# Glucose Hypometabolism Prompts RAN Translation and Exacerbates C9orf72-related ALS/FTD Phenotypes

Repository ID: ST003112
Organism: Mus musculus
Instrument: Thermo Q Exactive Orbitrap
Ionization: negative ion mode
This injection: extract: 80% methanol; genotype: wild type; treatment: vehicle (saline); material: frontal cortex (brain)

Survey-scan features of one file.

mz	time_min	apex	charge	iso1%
390.953	13.47	5.5e4	-	-
209.019	13.47	3.2e4	-	-
316.043	13.47	2.5e4	-	-
160.025	13.49	1.9e5	-	-
421.075	13.49	2.8e4	-	-
371.538	13.51	8.2e4	2	32
633.126	13.51	7.1e4	1	23
175.036	13.51	4.0e4	-	-
709.121	13.51	3.4e4	-	-
304.078	13.54	1.5e5	1	12
272.000	13.54	1.2e5	-	-
387.969	13.54	7.2e4	-	-
127.003	13.54	6.0e4	-	-
744.084	13.54	5.5e4	1	32
189.124	13.54	3.2e4	-	-
346.948	13.54	2.5e4	-	-
388.965	13.56	3.2e5	1	12
466.942	13.56	8.6e4	1	25
176.020	13.56	2.4e4	-	-
310.988	13.58	1.6e5	-	-
122.025	13.58	1.6e5	-	-
338.066	13.58	5.9e4	-	-
309.992	13.58	3.5e4	-	-
229.046	13.60	2.0e5	1	10
135.035	13.60	3.9e4	-	-
215.994	13.60	3.0e4	-	-
338.887	13.60	2.7e4	-	-
544.920	13.60	2.6e4	-	-
147.049	13.60	2.4e4	-	-
465.946	13.60	2.4e4	-	-
152.986	13.62	2.7e5	-	-
190.036	13.62	1.4e5	-	-
307.080	13.62	9.3e4	-	-
262.963	13.62	7.9e4	-	-
340.940	13.62	3.8e4	-	-
426.889	13.62	3.0e4	-	-
276.895	13.62	2.6e4	-	-
404.053	13.65	4.6e4	-	-
270.935	13.65	4.1e4	-	-
89.002	13.65	2.7e4	-	-
313.890	13.65	2.7e4	-	-
328.058	13.65	2.5e4	-	-
278.920	13.67	3.4e4	-	-
312.891	13.69	1.8e5	-	-
348.912	13.69	1.0e5	-	-
253.924	13.69	5.5e4	-	-
507.140	13.69	5.2e4	-	-
254.921	13.69	3.7e4	-	-
166.975	13.69	3.6e4	-	-
390.868	13.69	3.5e4	-	-
195.906	13.69	2.4e4	-	-
236.910	13.69	2.3e4	-	-
234.913	13.71	2.4e5	-	-
330.901	13.71	1.9e5	1	18
317.099	13.71	1.1e5	-	-
170.997	13.71	1.1e5	-	-
272.883	13.71	6.5e4	-	-
282.029	13.71	6.1e4	-	-
229.954	13.71	4.3e4	-	-
139.007	13.71	4.3e4	-	-
280.013	13.71	4.3e4	-	-
308.072	13.71	3.9e4	-	-
175.946	13.71	3.5e4	-	-
189.040	13.71	3.3e4	-	-
219.051	13.71	2.3e4	-	-
182.997	13.73	6.8e4	-	-
174.017	13.73	4.6e4	-	-
232.952	13.73	4.4e4	-	-
200.943	13.73	4.1e4	-	-
310.930	13.73	3.3e4	-	-
298.931	13.73	3.1e4	-	-
334.089	13.73	3.1e4	-	-
176.944	13.73	2.7e4	-	-
214.996	13.73	2.6e4	-	-
208.934	13.73	2.5e4	-	-
567.066	13.73	2.3e4	-	-
194.906	13.76	1.4e5	-	-
390.981	13.76	5.5e4	-	-
202.943	13.76	4.9e4	-	-
356.898	13.76	4.0e4	-	-
408.878	13.76	3.8e4	-	-
128.030	13.76	3.5e4	-	-
135.945	13.76	3.1e4	-	-
154.062	13.76	2.8e4	-	-
235.913	13.76	2.5e4	-	-
209.030	13.78	7.9e4	-	-
195.992	13.78	5.8e4	-	-
366.936	13.78	5.6e4	-	-
206.030	13.78	4.2e4	-	-
125.900	13.78	4.0e4	-	-
288.959	13.78	3.8e4	-	-
120.012	13.78	2.3e4	-	-
259.013	13.80	2.7e5	1	9
218.013	13.80	7.6e4	-	-
254.034	13.80	4.8e4	-	-
332.021	13.80	2.9e4	-	-
254.991	13.82	7.0e4	-	-
188.020	13.82	3.2e4	-	-
165.040	13.84	2.8e4	-	-
588.075	13.86	1.9e5	1	19
489.076	13.86	1.5e5	1	17
313.004	13.86	8.2e4	-	-
459.066	13.86	7.7e4	-	-
118.998	13.86	3.6e4	-	-
167.046	13.86	3.3e4	-	-
652.046	13.86	2.7e4	-	-
500.083	13.86	2.4e4	-	-
149.009	13.89	5.3e4	-	-
325.519	13.89	3.9e4	-	-
171.020	13.89	3.2e4	-	-
493.095	13.91	2.9e4	-	-
461.027	13.93	2.8e5	-	-
125.024	13.93	1.0e5	-	-
171.102	13.93	4.7e4	-	-
131.082	13.93	4.2e4	-	-
539.004	13.93	3.4e4	-	-
415.076	13.93	2.8e4	-	-
152.046	13.93	2.5e4	-	-
159.102	13.93	2.5e4	-	-
478.131	13.93	2.5e4	-	-
170.082	13.93	2.3e4	-	-
303.069	13.95	9.9e4	-	-
303.060	13.95	5.3e4	-	-
198.954	13.95	3.9e4	-	-
112.015	13.95	3.6e4	-	-
380.015	13.95	3.1e4	-	-
309.009	13.95	2.8e4	-	-
303.111	13.95	2.6e4	-	-
429.051	13.95	2.5e4	-	-
407.068	13.95	2.3e4	-	-
158.910	13.95	2.3e4	-	-
325.065	13.97	3.7e5	1	16
206.038	13.97	1.1e5	1	21
400.066	13.97	4.6e4	-	-
226.036	13.97	3.3e4	-	-
347.047	13.97	3.0e4	-	-
129.031	13.97	2.6e4	-	-
285.056	13.97	2.3e4	-	-
332.030	13.99	2.1e5	2	27
629.156	13.99	1.3e5	1	26
423.042	13.99	9.0e4	-	-
495.110	13.99	5.9e4	-	-
75.773	13.99	5.9e4	-	-
445.024	13.99	5.2e4	-	-
462.030	13.99	4.8e4	-	-
479.037	13.99	3.8e4	-	-
485.034	13.99	3.8e4	-	-
391.021	13.99	2.7e4	-	-
487.023	13.99	2.5e4	-	-
271.105	13.99	2.4e4	-	-
665.068	14.01	1.9e5	1	21
122.025	14.01	1.8e5	-	-
403.008	14.01	5.0e4	-	-
128.040	14.01	4.0e4	-	-
304.187	14.01	3.1e4	-	-
250.145	14.01	3.1e4	-	-
160.061	14.01	2.9e4	-	-
727.132	14.01	2.7e4	-	-
705.150	14.01	2.6e4	-	-
651.137	14.01	2.5e4	-	-
181.062	14.01	2.4e4	-	-
443.016	14.03	2.8e5	-	-
181.014	14.03	1.0e5	-	-
511.105	14.03	6.8e4	-	-
657.095	14.03	6.3e4	-	-
443.097	14.03	5.8e4	-	-
125.900	14.03	4.6e4	-	-
381.061	14.03	3.7e4	-	-
128.030	14.03	3.7e4	-	-
341.039	14.03	3.4e4	-	-
115.051	14.03	2.5e4	-	-
441.082	14.03	2.3e4	-	-
175.998	14.05	1.3e5	-	-
303.224	14.05	5.4e4	-	-
475.086	14.05	3.5e4	-	-
138.056	14.05	2.8e4	-	-
563.105	14.05	2.4e4	-	-
89.046	14.07	2.9e4	-	-
155.035	14.07	2.8e4	-	-
182.046	14.07	2.8e4	-	-
216.013	14.09	8.7e4	-	-
374.986	14.09	6.6e4	-	-
329.028	14.09	5.5e4	-	-
243.062	14.09	2.6e4	-	-
143.046	14.09	2.3e4	-	-
138.987	14.12	3.6e4	-	-
318.094	14.12	2.6e4	-	-
125.900	14.14	5.8e4	-	-
127.004	14.16	6.3e4	-	-
593.158	14.18	8.9e4	1	27
551.148	14.18	2.3e4	-	-
271.057	14.22	3.7e5	1	11
229.046	14.22	2.4e5	1	8
159.114	14.22	1.3e5	-	-
387.045	14.22	6.4e4	-	-
113.036	14.22	5.1e4	-	-
348.912	14.22	3.4e4	-	-
535.084	14.22	3.2e4	-	-
252.924	14.25	1.9e5	-	-
234.913	14.25	8.2e4	-	-
206.031	14.25	3.6e4	-	-
306.005	14.27	9.4e4	-	-
330.901	14.27	7.2e4	-	-
312.891	14.27	6.6e4	-	-
457.050	14.27	5.9e4	-	-
444.021	14.27	5.8e4	-	-
519.994	14.27	4.2e4	-	-
471.065	14.29	2.3e5	1	15
463.998	14.29	9.6e4	-	-
322.929	14.29	9.5e4	-	-
168.981	14.29	8.9e4	-	-
366.926	14.29	6.4e4	-	-
254.991	14.29	6.3e4	-	-
262.953	14.29	5.6e4	-	-
351.057	14.29	4.1e4	-	-
386.986	14.29	2.7e4	-	-
210.972	14.31	2.0e5	-	-
288.949	14.31	2.0e5	-	-
244.952	14.31	1.6e5	-	-
78.959	14.31	1.3e5	-	-
226.942	14.31	3.4e4	-	-
387.035	14.33	2.3e5	1	13
132.995	14.33	4.3e4	-	-
289.949	14.33	2.3e4	-	-
287.953	14.35	5.4e4	-	-
209.976	14.35	4.5e4	-	-
345.024	14.35	3.2e4	-	-
270.938	14.35	3.1e4	-	-
128.031	14.35	2.3e4	-	-
626.051	14.38	3.5e4	-	-
275.017	14.40	2.4e5	1	7
167.504	14.40	8.5e4	-	-
272.914	14.40	7.8e4	-	-
176.926	14.40	5.6e4	-	-
96.964	14.40	3.5e4	-	-
350.891	14.40	2.9e4	-	-
539.983	14.40	2.4e4	-	-
204.999	14.40	2.2e4	-	-
271.925	14.42	2.3e5	1	21
254.912	14.42	1.1e5	-	-
253.914	14.42	1.1e5	-	-
254.904	14.42	7.2e4	-	-
175.937	14.42	7.1e4	-	-
176.933	14.42	6.1e4	-	-
357.998	14.42	5.7e4	-	-
97.959	14.42	5.5e4	-	-
96.963	14.42	3.7e4	-	-
304.982	14.42	3.4e4	-	-
331.892	14.42	3.3e4	-	-
332.889	14.42	3.1e4	-	-
433.983	14.42	2.7e4	-	-
96.935	14.42	2.5e4	-	-
372.984	14.42	2.5e4	-	-
196.923	14.44	4.0e5	-	-
98.956	14.44	3.6e5	-	-
187.025	14.44	1.9e5	-	-
216.909	14.44	1.8e5	-	-
288.987	14.44	1.2e5	-	-
404.043	14.44	9.5e4	1	16
350.899	14.44	9.2e4	1	14
196.932	14.44	8.2e4	-	-
98.964	14.44	7.2e4	-	-
218.944	14.44	6.9e4	-	-
195.927	14.44	6.3e4	-	-
272.992	14.44	6.2e4	-	-
272.008	14.44	6.1e4	-	-
286.971	14.44	5.6e4	-	-
216.918	14.44	4.2e4	-	-
176.917	14.44	3.8e4	-	-
408.869	14.44	2.9e4	-	-
215.993	14.44	2.7e4	-	-
374.899	14.44	2.6e4	-	-
272.922	14.46	2.1e5	-	-
158.009	14.46	6.4e4	-	-
178.963	14.46	4.4e4	-	-
119.031	14.46	2.8e4	-	-
452.876	14.46	2.7e4	-	-
330.892	14.48	2.0e5	-	-
122.025	14.51	1.6e5	-	-
426.879	14.51	8.3e4	1	25
344.029	14.51	6.3e4	-	-
139.007	14.55	3.8e4	-	-
274.057	14.55	3.1e4	-	-
298.024	14.55	2.5e4	-	-
246.062	14.57	6.5e4	-	-
687.107	14.59	7.6e4	-	-
343.049	14.59	5.0e4	-	-
204.938	14.59	2.7e4	-	-
293.045	14.62	2.6e5	1	9
202.943	14.62	6.0e4	-	-
276.931	14.62	4.5e4	-	-
189.040	14.62	3.9e4	-	-
258.921	14.62	3.8e4	-	-
174.947	14.64	3.3e5	-	-
252.924	14.64	2.7e5	-	-
336.898	14.64	6.8e4	1	18
229.954	14.64	4.4e4	-	-
138.965	14.64	4.2e4	-	-
202.072	14.64	2.7e4	-	-
234.913	14.66	1.3e5	-	-
328.044	14.66	8.1e4	-	-
390.913	14.66	4.7e4	-	-
308.072	14.66	3.6e4	-	-
203.056	14.66	3.3e4	-	-
363.035	14.66	2.8e4	-	-
253.924	14.66	2.6e4	-	-
330.901	14.68	9.8e4	-	-
312.891	14.68	9.6e4	-	-
139.970	14.68	5.0e4	-	-
348.912	14.68	4.0e4	-	-
89.046	14.68	2.9e4	-	-
323.146	14.68	2.2e4	-	-
94.981	14.71	2.9e5	-	-
525.019	14.71	1.1e5	-	-
232.924	14.71	3.1e4	-	-
89.003	14.71	2.3e4	-	-
404.131	14.73	8.0e4	1	19
125.900	14.73	5.2e4	-	-
208.934	14.73	5.2e4	-	-
219.051	14.73	4.6e4	-	-
200.986	14.73	3.3e4	-	-
358.054	14.75	3.9e5	1	12
172.958	14.75	3.4e5	-	-
319.063	14.75	9.6e4	-	-
132.868	14.75	3.2e4	-	-
241.086	14.77	3.7e4	-	-
235.953	14.77	3.1e4	-	-
169.098	14.79	5.2e4	-	-
265.057	14.79	3.5e4	-	-
176.936	14.79	2.4e4	-	-
313.185	14.79	2.2e4	-	-
254.981	14.81	6.8e4	-	-
191.044	14.81	3.4e4	-	-
124.040	14.84	3.6e5	-	-
157.006	14.84	2.9e4	-	-
227.101	14.86	7.8e4	-	-
190.997	14.86	2.4e4	-	-
217.003	14.90	2.5e5	-	-
174.992	14.90	6.8e4	-	-
123.056	14.90	6.3e4	-	-
296.990	14.90	3.8e4	-	-
179.045	14.90	2.9e4	-	-
85.029	14.92	3.7e5	1	2
135.031	14.92	5.8e4	-	-
217.016	14.92	5.7e4	-	-
171.139	14.92	4.9e4	-	-
347.060	14.92	2.4e4	-	-
173.001	14.94	6.4e4	-	-
310.978	14.94	5.3e4	-	-
273.022	14.94	5.0e4	-	-
273.010	14.94	4.9e4	-	-
173.003	14.94	4.2e4	-	-
295.003	14.94	3.7e4	-	-
172.950	14.94	3.3e4	-	-
250.986	14.94	2.5e4	-	-
173.070	14.94	2.5e4	-	-
191.011	14.96	3.9e5	-	-
112.985	14.96	3.8e5	-	-
116.035	14.96	2.9e5	-	-
213.001	14.96	9.2e4	-	-
173.019	14.96	2.8e4	-	-
139.040	14.96	2.8e4	-	-
128.041	14.96	2.8e4	-	-
111.020	14.99	2.9e5	-	-
190.951	14.99	1.8e5	-	-
191.031	14.99	1.6e5	-	-
201.025	14.99	6.5e4	-	-
405.028	14.99	3.7e4	-	-
340.923	14.99	3.6e4	-	-
310.965	14.99	3.1e4	-	-
89.002	14.99	2.9e4	-	-
191.384	14.99	2.8e4	-	-
127.997	14.99	2.4e4	-	-
124.040	15.01	3.7e5	-	-
190.992	15.01	4.9e4	-	-
190.659	15.01	3.6e4	-	-
332.960	15.01	3.0e4	-	-
129.022	15.01	2.9e4	-	-
119.031	15.01	2.7e4	-	-
191.305	15.01	2.5e4	-	-
166.054	15.03	4.6e4	-	-
128.031	15.03	3.3e4	-	-
125.899	15.03	2.7e4	-	-
134.025	15.03	2.6e4	-	-
130.051	15.05	1.7e5	-	-
137.035	15.05	9.9e4	-	-
89.027	15.05	4.1e4	-	-
163.040	15.05	3.1e4	-	-
173.045	15.05	2.6e4	-	-
293.997	15.07	2.7e5	-	-
371.974	15.07	2.7e5	-	-
191.090	15.07	1.7e5	1	8
115.003	15.07	1.2e5	-	-
122.025	15.09	1.8e5	-	-
450.948	15.09	1.3e5	-	-
112.986	15.12	4.0e5	-	-
121.031	15.12	3.5e5	-	-
175.024	15.12	2.4e5	1	9
112.999	15.12	2.3e5	1	7
120.035	15.12	9.7e4	-	-
